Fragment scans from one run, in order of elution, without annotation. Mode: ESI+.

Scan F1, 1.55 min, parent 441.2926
m/z 135.002 4, 158.964 18, 170.965 4, 171.001 25, 175.035 12, 176.040 5, 181.023 5, 197.130 4, 204.059 4, 226.950 10, 227.955 4, 230.080 4, 231.098 4, 236.033 100, 237.037 12, 238.028 5, 304.021 7, 315.158 9, 328.149 5, 377.216 4, 405.305 4, 441.296 88.

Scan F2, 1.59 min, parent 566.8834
m/z 134.025 4, 156.003 15, 158.964 72, 160.967 3, 163.033 3, 175.032 6, 177.986 10, 204.060 4, 218.076 4, 223.991 7, 226.951 100, 227.952 7, 236.031 12, 273.118 5, 277.027 3, 281.038 4, 291.976 15, 294.937 4, 313.960 6, 362.926 9, 428.027 4, 556.325 3.

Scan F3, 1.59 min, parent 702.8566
m/z 156.005 8, 158.965 35, 175.034 18, 177.986 7, 204.060 8, 226.951 100, 227.074 5, 236.035 11, 291.978 11, 292.053 8, 294.938 8, 304.014 6, 311.008 7, 313.965 8, 362.924 17, 363.930 5, 369.042 7, 381.947 7, 430.917 14, 502.142 6, 565.159 5, 575.990 5.

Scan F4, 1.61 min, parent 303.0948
m/z 100.076 17, 104.050 10, 105.068 20, 113.022 11, 114.052 15, 126.055 11, 130.084 19, 133.061 22, 134.096 12, 136.061 100, 137.061 16, 147.112 16, 157.102 13, 163.077 16, 164.996 25, 169.096 13, 175.034 11, 180.101 11, 197.021 10, 236.033 87, 238.168 10, 269.089 10.

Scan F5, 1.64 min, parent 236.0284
m/z 107.048 7, 115.053 9, 117.056 18, 117.067 13, 130.064 6, 132.080 33, 135.081 7, 145.063 10, 146.061 7, 147.068 6, 148.074 8, 150.067 7, 153.054 6, 160.076 66, 161.082 10, 165.092 8, 175.063 19, 176.070 29, 177.078 21, 190.088 13, 192.102 100, 193.106 12.

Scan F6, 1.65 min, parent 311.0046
m/z 96.063 12, 101.058 10, 105.035 12, 112.088 17, 120.081 17, 122.095 13, 123.089 11, 128.063 16, 129.101 23, 130.085 12, 131.050 10, 138.126 10, 140.083 12, 149.071 13, 152.090 11, 162.088 16, 162.106 11, 164.107 15, 170.082 12, 175.034 100, 211.121 13, 220.027 13.

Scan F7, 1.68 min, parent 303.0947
m/z 104.051 10, 105.035 12, 105.070 12, 110.058 7, 110.072 15, 112.085 8, 114.102 9, 119.035 7, 128.106 26, 129.103 9, 130.086 20, 134.098 7, 136.061 100, 137.065 36, 138.063 10, 157.110 11, 164.921 12, 164.995 38, 165.072 7, 193.096 11, 218.014 7, 236.031 11.

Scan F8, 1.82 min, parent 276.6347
m/z 100.109 3, 103.052 3, 105.033 5, 115.054 8, 120.080 6, 127.054 4, 131.049 3, 142.039 4, 183.150 2, 189.069 3, 190.079 7, 191.085 51, 192.093 88, 193.099 3, 202.078 25, 203.085 25, 204.093 11, 205.100 11, 219.081 11, 220.088 100, 221.096 3, 235.111 7.

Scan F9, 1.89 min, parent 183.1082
m/z 95.032 5, 95.047 5, 97.967 5, 100.931 3, 101.003 4, 102.047 3, 103.053 33, 104.054 4, 105.042 5, 105.068 9, 106.065 3, 115.054 6, 118.065 8, 120.080 54, 121.083 7, 122.059 7, 122.095 100, 123.098 9, 124.038 14, 131.049 17, 147.091 8, 148.074 3.

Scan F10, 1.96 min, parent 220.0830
m/z 95.049 9, 96.044 7, 98.059 8, 99.060 7, 101.004 6, 105.067 8, 107.048 12, 107.059 10, 115.051 7, 120.079 16, 130.065 7, 134.095 9, 134.956 16, 135.086 9, 143.071 8, 146.059 6, 165.072 8, 189.070 15, 190.075 19, 191.085 100, 192.092 28, 193.094 17.

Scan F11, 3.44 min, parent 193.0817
m/z 97.074 27, 98.060 52, 104.061 27, 106.065 20, 107.012 22, 107.048 46, 108.055 60, 112.049 20, 116.049 23, 123.080 100, 124.112 46, 129.070 21, 131.060 26, 135.044 38, 144.044 25, 149.084 20, 151.074 27, 153.065 37, 154.074 94, 169.134 35, 188.154 21, 191.087 29.

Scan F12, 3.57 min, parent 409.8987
m/z 133.061 21, 134.026 9, 156.102 12, 171.113 11, 171.149 86, 199.144 39, 200.147 7, 349.678 25, 350.179 10, 355.689 14, 375.876 65, 376.211 27, 389.898 10, 391.205 11, 394.201 9, 404.227 100, 404.896 29, 405.228 11, 406.217 24, 406.719 15, 407.232 14, 409.902 33.

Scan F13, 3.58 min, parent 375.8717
m/z 104.052 37, 126.102 13, 129.102 16, 132.100 39, 134.026 15, 143.117 14, 201.123 16, 217.135 13, 227.068 50, 231.097 17, 245.128 16, 247.129 34, 303.098 27, 308.173 15, 360.169 13, 368.659 100, 369.161 47, 371.204 22, 373.182 16, 374.137 13, 374.188 18, 375.871 16.

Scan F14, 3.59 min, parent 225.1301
m/z 95.084 3, 97.075 6, 103.053 3, 105.044 30, 105.069 3, 107.048 13, 114.102 19, 118.064 3, 120.081 23, 122.096 100, 123.099 8, 124.039 16, 131.049 3, 134.956 2, 139.123 4, 147.092 13, 148.075 2, 164.118 10, 181.099 4, 181.144 15, 190.097 9, 200.073 2.

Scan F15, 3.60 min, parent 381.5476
m/z 133.060 17, 143.117 9, 156.103 7, 157.134 19, 169.134 9, 185.127 19, 197.129 9, 211.144 11, 231.098 8, 272.159 45, 303.099 21, 304.103 9, 320.168 8, 325.222 9, 338.027 15, 355.705 7, 356.185 8, 361.207 8, 367.247 26, 370.201 10, 375.875 100, 376.211 78.

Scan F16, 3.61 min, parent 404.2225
m/z 151.039 8, 157.097 6, 199.108 15, 227.103 13, 227.140 7, 272.059 5, 323.196 7, 324.947 7, 325.044 7, 325.225 8, 349.677 100, 350.180 29, 350.682 7, 362.206 11, 367.247 15, 368.247 7, 375.877 22, 376.209 20, 385.256 45, 386.258 10, 389.228 6, 404.225 8.

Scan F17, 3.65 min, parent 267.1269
m/z 97.968 17, 104.050 17, 107.049 12, 110.070 100, 111.076 12, 112.035 18, 120.080 45, 122.059 12, 124.088 13, 129.100 16, 134.026 44, 136.974 12, 149.104 13, 152.056 49, 154.099 13, 161.107 16, 166.062 14, 191.086 19, 192.093 19, 196.093 26, 205.133 23, 221.093 12.

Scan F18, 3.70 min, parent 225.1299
m/z 95.067 4, 97.075 8, 103.053 7, 105.044 35, 105.069 8, 107.048 57, 108.052 4, 110.095 7, 114.101 12, 120.080 43, 122.095 100, 123.099 11, 124.039 20, 128.069 9, 131.049 4, 134.955 4, 147.092 14, 148.075 6, 164.118 6, 181.145 15, 190.098 12, 225.134 4.

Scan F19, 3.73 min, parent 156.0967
m/z 97.100 16, 103.053 100, 106.064 33, 106.990 46, 113.047 18, 115.055 33, 115.134 23, 116.005 23, 116.975 53, 118.075 19, 118.996 25, 120.039 27, 123.006 28, 125.001 21, 127.053 23, 128.063 22, 128.080 31, 138.092 19, 142.062 21, 143.072 51, 147.092 19, 153.104 21.

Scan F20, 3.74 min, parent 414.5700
m/z 128.107 9, 133.060 16, 156.101 13, 171.113 14, 185.094 8, 185.165 63, 206.119 10, 207.100 9, 213.160 29, 224.129 9, 232.131 8, 242.139 14, 293.189 16, 299.089 8, 355.701 9, 379.150 11, 394.236 13, 399.168 10, 399.271 16, 408.898 100, 409.233 66, 412.170 15.

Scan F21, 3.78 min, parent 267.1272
m/z 95.060 10, 107.046 13, 109.075 8, 110.070 100, 111.072 8, 115.054 9, 120.080 16, 126.101 9, 130.065 10, 131.048 8, 138.066 8, 144.083 8, 147.089 7, 152.056 11, 159.090 7, 162.104 14, 166.063 10, 177.100 7, 191.086 9, 192.091 8, 196.093 17, 205.136 14.

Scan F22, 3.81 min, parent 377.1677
m/z 104.052 15, 126.102 6, 129.103 3, 138.066 3, 150.058 3, 281.142 12, 294.131 4, 303.100 4, 303.137 23, 304.133 3, 317.139 4, 322.659 6, 326.145 11, 332.666 8, 333.167 4, 346.660 7, 347.160 3, 355.669 3, 368.658 100, 369.160 36, 369.658 10, 370.159 3.

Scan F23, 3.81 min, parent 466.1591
m/z 99.090 3, 100.075 5, 104.051 3, 110.059 8, 111.043 6, 128.070 32, 134.026 4, 146.059 2, 146.082 8, 170.082 26, 171.084 3, 188.091 10, 233.074 9, 234.076 3, 279.080 100, 279.117 4, 280.083 10, 281.076 2, 368.657 4, 369.162 2, 445.262 2, 466.164 18.

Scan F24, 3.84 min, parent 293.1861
m/z 95.085 40, 97.076 42, 105.070 82, 110.070 40, 112.087 71, 113.069 49, 120.080 73, 122.095 85, 125.070 39, 128.106 65, 130.050 71, 133.064 39, 134.026 56, 162.096 45, 168.102 71, 173.060 69, 185.104 74, 188.107 93, 201.055 95, 212.145 40, 237.135 51, 254.162 100.

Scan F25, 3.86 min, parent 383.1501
m/z 99.091 43, 100.075 8, 128.106 27, 142.097 8, 153.102 10, 156.101 15, 159.091 9, 170.131 12, 211.144 8, 234.033 8, 246.033 17, 247.041 9, 260.048 9, 288.043 10, 292.023 8, 305.047 10, 325.223 15, 338.026 100, 339.028 23, 340.025 8, 367.246 48, 368.250 9.

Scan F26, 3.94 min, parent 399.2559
m/z 98.059 19, 120.080 12, 126.053 9, 128.107 15, 129.102 21, 141.101 14, 169.097 13, 169.134 40, 183.149 100, 184.151 15, 197.128 48, 201.102 8, 203.139 34, 206.117 8, 211.144 69, 212.146 14, 224.127 12, 229.153 9, 286.174 9, 300.192 89, 301.194 15, 399.259 12.

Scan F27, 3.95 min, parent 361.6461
m/z 102.055 5, 103.053 17, 104.053 4, 110.069 5, 114.055 9, 116.070 4, 120.081 8, 128.071 11, 128.107 5, 129.102 12, 131.049 100, 132.052 9, 134.027 8, 146.059 7, 148.076 4, 192.093 8, 193.100 5, 198.093 9, 217.117 4, 220.088 15, 235.111 5, 305.160 4.

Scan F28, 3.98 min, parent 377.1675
m/z 104.052 11, 126.102 7, 133.031 3, 138.066 4, 150.058 3, 243.088 6, 259.130 2, 281.144 13, 282.136 2, 290.149 2, 294.133 4, 303.138 18, 317.140 3, 324.650 4, 326.145 8, 332.665 7, 346.664 9, 347.163 4, 368.658 100, 369.160 39, 369.659 12, 370.159 3.

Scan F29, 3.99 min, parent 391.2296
m/z 104.052 3, 108.080 22, 110.095 37, 112.085 2, 112.111 16, 124.040 4, 128.104 2, 129.101 3, 134.060 3, 136.076 4, 149.024 4, 152.070 6, 179.154 82, 180.157 9, 205.133 6, 223.144 100, 224.147 16, 244.131 3, 279.132 3, 347.246 5, 375.140 4, 391.234 5.

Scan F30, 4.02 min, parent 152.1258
m/z 98.095 7, 101.004 3, 103.053 10, 104.052 3, 104.994 4, 105.044 4, 106.040 4, 106.064 13, 107.056 3, 107.071 5, 108.079 6, 114.055 3, 115.020 3, 116.047 4, 120.044 100, 121.046 8, 133.053 5, 134.060 8, 135.089 4, 137.047 40, 138.048 7, 138.063 3.

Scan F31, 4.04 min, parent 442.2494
m/z 131.128 35, 133.060 9, 134.025 5, 144.011 5, 162.022 9, 183.149 10, 202.070 6, 211.144 7, 213.085 5, 224.073 9, 265.064 14, 305.096 34, 306.100 6, 319.685 6, 323.105 24, 324.108 5, 377.199 11, 385.712 100, 386.213 36, 386.716 11, 426.115 5, 442.255 53.

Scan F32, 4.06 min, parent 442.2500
m/z 116.015 9, 131.129 23, 133.059 8, 146.166 5, 162.022 8, 183.150 9, 202.068 5, 211.143 11, 213.087 5, 224.073 9, 265.064 8, 305.095 30, 319.684 7, 323.106 27, 324.110 5, 330.203 6, 377.197 8, 377.697 6, 385.712 100, 386.214 41, 386.714 11, 442.254 65.

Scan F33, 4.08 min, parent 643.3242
m/z 102.054 9, 141.102 14, 148.060 12, 169.097 23, 183.148 18, 199.107 13, 211.145 15, 227.103 50, 284.124 30, 298.140 40, 331.163 8, 340.188 26, 355.198 11, 383.193 12, 383.226 11, 397.208 12, 409.205 16, 411.225 18, 468.280 16, 496.278 16, 530.243 32, 643.328 100.

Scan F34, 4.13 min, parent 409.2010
m/z 110.070 5, 120.081 5, 129.101 10, 134.026 6, 164.107 13, 169.134 7, 194.116 5, 196.132 6, 197.130 7, 212.128 9, 221.126 6, 230.139 19, 267.131 26, 292.163 5, 323.195 20, 324.202 5, 338.169 81, 339.170 17, 349.184 5, 371.220 6, 407.190 9, 409.206 100.

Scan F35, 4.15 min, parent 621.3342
m/z 133.060 2, 227.139 8, 298.174 3, 309.164 3, 439.749 2, 461.270 3, 546.801 3, 576.835 5, 577.835 2, 582.320 7, 582.817 6, 590.831 70, 591.332 43, 591.833 16, 592.333 5, 604.315 7, 604.813 4, 612.826 100, 613.327 59, 613.827 23, 614.332 6, 621.339 31.

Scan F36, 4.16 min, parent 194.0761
m/z 103.053 4, 106.064 23, 107.048 100, 107.069 3, 108.052 6, 119.071 3, 120.080 57, 121.083 8, 122.085 3, 124.111 2, 134.059 4, 148.075 15, 149.106 5.

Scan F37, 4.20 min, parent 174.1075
m/z 100.083 8, 101.001 10, 105.044 9, 105.068 8, 115.053 11, 117.057 7, 117.067 9, 118.072 7, 118.946 8, 127.054 10, 128.061 33, 128.108 8, 128.142 17, 129.069 21, 130.065 15, 131.071 12, 132.043 10, 132.101 100, 145.075 22, 146.082 19, 148.081 10, 155.063 9.

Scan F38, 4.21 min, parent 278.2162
m/z 100.074 6, 114.091 100, 115.094 5, 120.080 24, 131.048 16, 131.128 8, 142.086 50, 143.089 4, 185.165 27, 188.176 4, 191.086 4, 192.093 17, 203.086 5, 204.092 3, 205.101 10, 213.162 31, 214.164 4, 220.088 56, 221.091 8, 230.197 57, 231.200 5, 235.111 6.

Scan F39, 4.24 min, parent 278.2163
m/z 100.075 6, 114.091 100, 115.095 7, 120.080 10, 131.048 9, 131.129 8, 142.086 52, 143.088 4, 185.165 30, 186.168 4, 188.176 5, 192.093 18, 203.086 6, 205.101 8, 213.162 35, 214.167 3, 220.088 54, 221.092 10, 230.197 71, 231.201 6, 235.112 9, 240.181 4.

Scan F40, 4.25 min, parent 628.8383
m/z 133.060 4, 199.144 3, 227.139 12, 298.176 6, 447.254 3, 584.337 4, 589.326 8, 589.823 7, 590.323 4, 597.839 72, 598.336 80, 598.836 40, 599.336 12, 599.837 3, 611.322 3, 611.818 5, 619.833 75, 620.329 100, 620.830 50, 621.331 16, 621.831 5, 628.843 35.

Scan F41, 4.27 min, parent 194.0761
m/z 95.048 4, 98.059 9, 103.053 16, 105.042 3, 106.065 19, 107.048 100, 107.070 8, 108.052 9, 109.074 3, 118.064 6, 119.072 4, 120.080 69, 121.065 4, 121.082 5, 134.058 6, 135.044 4, 141.138 3, 148.075 13, 149.121 3, 154.074 7, 169.133 3, 191.087 3.

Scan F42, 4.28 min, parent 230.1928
m/z 95.047 16, 95.060 31, 98.974 24, 100.038 62, 101.022 100, 101.042 19, 105.068 76, 110.068 23, 115.054 27, 116.968 26, 117.071 18, 120.079 72, 121.064 35, 123.012 24, 125.071 22, 133.053 16, 154.068 16, 173.042 22, 175.064 17, 181.096 22, 203.083 18, 205.034 26.

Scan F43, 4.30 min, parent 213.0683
m/z 98.059 11, 101.022 6, 103.054 6, 107.049 7, 114.091 62, 115.022 9, 120.081 13, 134.027 11, 137.046 10, 154.072 9, 155.153 7, 164.071 51, 165.073 11, 167.062 9, 173.039 23, 173.059 21, 183.148 27, 191.049 10, 201.054 11, 205.036 6, 210.021 7, 211.144 100.

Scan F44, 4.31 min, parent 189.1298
m/z 95.048 21, 97.074 15, 100.075 14, 103.053 43, 106.064 21, 107.048 78, 107.071 14, 108.081 14, 117.057 24, 118.064 24, 120.080 100, 121.064 21, 126.091 17, 131.048 22, 131.074 13, 132.053 14, 135.045 14, 143.038 16, 144.113 45, 146.060 45, 148.075 19, 163.087 14.

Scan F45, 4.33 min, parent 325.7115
m/z 98.059 7, 104.052 22, 115.085 4, 116.070 25, 120.081 9, 129.101 100, 130.105 5, 133.031 7, 134.026 6, 146.063 8, 150.058 12, 169.133 45, 170.137 6, 183.148 5, 197.128 13, 201.053 4, 211.143 5, 226.155 96, 227.158 15, 244.165 12, 269.173 58, 270.177 5.

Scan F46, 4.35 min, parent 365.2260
m/z 116.070 3, 120.080 4, 129.102 9, 134.026 100, 135.028 6, 136.022 6, 159.091 6, 169.133 5, 183.149 4, 184.043 9, 188.069 4, 197.130 3, 205.097 3, 226.156 9, 269.173 8, 272.189 25, 284.138 3, 325.716 4, 326.219 3, 341.221 4, 356.717 4, 365.230 57.

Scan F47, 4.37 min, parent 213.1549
m/z 96.081 12, 98.059 100, 105.070 17, 106.063 12, 114.090 80, 115.052 20, 118.064 14, 120.045 12, 120.081 13, 126.037 15, 130.065 14, 138.127 65, 153.065 11, 154.072 36, 155.152 11, 161.059 13, 164.071 12, 183.149 24, 194.116 12, 195.090 24, 205.031 31, 211.144 83.

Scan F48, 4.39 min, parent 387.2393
m/z 112.086 19, 115.086 14, 126.102 32, 128.070 16, 136.075 11, 136.974 32, 149.023 11, 157.064 19, 158.060 18, 175.087 57, 204.066 26, 221.092 29, 230.165 27, 239.186 20, 256.213 23, 284.208 10, 286.206 100, 286.707 30, 288.203 13, 301.236 13, 372.238 13, 387.243 87.

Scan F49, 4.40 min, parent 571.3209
m/z 134.028 21, 145.145 20, 189.134 16, 211.143 17, 215.137 16, 279.198 13, 286.175 15, 340.255 12, 363.068 17, 372.238 100, 372.738 60, 385.242 12, 387.242 19, 407.265 13, 430.097 16, 488.263 13, 540.818 34, 541.319 12, 562.815 35, 563.309 13, 569.449 39, 571.314 26.

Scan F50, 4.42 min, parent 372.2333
m/z 112.086 2, 115.086 1, 126.101 3, 130.064 1, 159.092 6, 188.070 6, 205.097 3, 230.164 3, 239.186 2, 253.165 1, 256.196 2, 256.211 1, 279.198 31, 279.699 9, 280.200 2, 284.208 2, 301.234 1, 342.714 2, 343.215 1, 355.211 1, 363.724 2, 372.237 100.

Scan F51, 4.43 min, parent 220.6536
m/z 98.022 55, 107.048 91, 107.072 24, 108.068 45, 109.075 52, 120.079 39, 121.075 26, 130.064 24, 131.047 45, 134.045 23, 134.957 50, 135.090 31, 138.055 69, 146.058 26, 151.038 28, 157.011 21, 162.054 28, 177.138 33, 178.121 32, 191.085 99, 192.093 100, 193.099 22.

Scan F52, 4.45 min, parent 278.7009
m/z 105.033 3, 114.090 3, 120.080 2, 130.065 3, 159.092 4, 188.069 4, 190.078 4, 191.085 5, 192.093 32, 193.097 5, 202.077 3, 203.085 15, 204.092 7, 205.102 16, 206.105 2, 212.150 2, 212.164 2, 220.088 100, 221.091 16, 231.080 3, 235.112 15, 236.114 3.

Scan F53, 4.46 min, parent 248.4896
m/z 112.086 39, 115.086 33, 118.064 15, 126.102 47, 130.064 100, 132.080 22, 142.064 12, 144.080 14, 146.059 35, 154.097 10, 159.091 71, 170.060 43, 188.070 100, 188.150 31, 189.073 12, 205.097 10, 211.155 10, 214.152 9, 221.159 20, 225.171 9, 233.159 74, 239.186 10.

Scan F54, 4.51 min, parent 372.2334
m/z 112.086 1, 115.086 1, 126.102 3, 131.049 1, 159.092 5, 188.071 7, 205.097 3, 214.151 1, 223.157 3, 225.170 2, 239.150 1, 242.197 2, 256.195 1, 270.193 2, 279.198 29, 279.699 8, 280.200 1, 287.219 1, 342.714 2, 355.211 1, 363.725 1, 372.237 100.

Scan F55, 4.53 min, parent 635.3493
m/z 133.060 4, 241.154 11, 312.192 5, 454.261 3, 561.310 3, 591.343 4, 596.332 9, 596.831 7, 597.330 4, 604.846 58, 605.343 81, 605.843 42, 606.344 13, 606.846 4, 618.328 3, 618.825 4, 626.841 70, 627.337 100, 627.837 51, 628.339 17, 628.838 4, 635.355 24.

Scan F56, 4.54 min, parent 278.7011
m/z 103.053 4, 115.053 4, 120.080 16, 129.102 2, 130.086 2, 131.048 9, 142.040 2, 190.077 3, 191.085 5, 192.093 32, 193.097 5, 202.078 2, 203.086 9, 204.092 7, 205.101 16, 220.088 100, 221.092 15, 231.080 3, 235.112 14, 236.116 2, 263.109 3.

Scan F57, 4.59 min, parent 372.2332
m/z 112.086 3, 115.086 1, 131.049 2, 159.092 6, 183.149 2, 188.071 7, 205.097 3, 214.144 2, 223.157 2, 225.171 3, 242.197 1, 253.166 2, 270.192 2, 271.185 2, 279.198 29, 279.699 8, 280.200 2, 342.713 4, 343.215 1, 363.724 6, 364.226 2, 372.237 100.

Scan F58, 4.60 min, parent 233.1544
m/z 107.048 8, 112.087 14, 115.087 10, 118.065 6, 120.080 20, 128.061 6, 129.101 7, 130.065 13, 132.080 15, 142.065 6, 157.110 7, 159.091 37, 171.080 15, 173.043 13, 188.071 7, 189.091 48, 190.096 6, 199.074 8, 217.086 100, 218.089 14, 225.170 9, 231.079 6.

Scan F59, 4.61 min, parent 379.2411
m/z 112.086 2, 115.086 2, 126.102 4, 159.092 7, 188.070 8, 205.097 3, 221.158 1, 230.165 4, 239.186 2, 253.166 2, 256.213 2, 263.203 1, 277.693 1, 283.224 1, 284.208 2, 286.205 33, 286.707 10, 287.209 2, 301.234 2, 349.721 2, 370.732 2, 379.245 100.

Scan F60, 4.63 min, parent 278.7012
m/z 112.086 20, 115.085 28, 126.102 35, 130.065 22, 133.060 10, 146.059 12, 159.092 22, 188.070 30, 188.150 13, 192.093 32, 203.086 10, 205.101 16, 220.088 100, 221.091 18, 221.160 16, 235.112 12, 237.831 19, 238.165 8, 239.187 11, 253.166 8, 256.213 14, 263.203 17.

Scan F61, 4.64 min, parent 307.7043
m/z 112.086 10, 114.090 100, 126.102 14, 130.064 32, 142.085 62, 146.061 11, 151.039 9, 159.092 24, 171.149 43, 188.071 37, 188.150 16, 188.175 18, 213.160 12, 221.158 16, 237.830 34, 238.167 15, 253.166 30, 256.215 10, 263.202 19, 277.199 9, 286.211 12, 301.258 20.

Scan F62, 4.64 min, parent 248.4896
m/z 97.075 8, 112.086 34, 114.102 8, 115.086 28, 118.064 13, 126.102 40, 130.064 91, 132.080 21, 142.065 11, 144.080 11, 146.059 33, 154.097 10, 159.092 66, 170.060 36, 188.070 100, 188.150 36, 205.097 10, 221.160 13, 225.171 12, 237.831 66, 238.165 13, 239.186 15.

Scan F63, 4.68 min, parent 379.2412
m/z 112.086 2, 115.086 1, 126.102 4, 159.092 6, 188.070 7, 205.097 3, 221.158 1, 230.165 3, 239.186 2, 253.166 1, 256.213 2, 263.203 1, 277.693 1, 284.208 2, 286.205 29, 286.707 9, 287.208 1, 301.235 2, 349.721 2, 362.219 1, 370.732 2, 379.245 100.

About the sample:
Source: Photorhabdus or Xenorhabdus
Instrument: impact
Preparation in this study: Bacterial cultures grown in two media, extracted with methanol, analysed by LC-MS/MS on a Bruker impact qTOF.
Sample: method: Bruker impact qTOF LC-MS/MS; extract: methanol; material: bacterial culture extract
Title: PhotoXeno Thai screen
Keywords: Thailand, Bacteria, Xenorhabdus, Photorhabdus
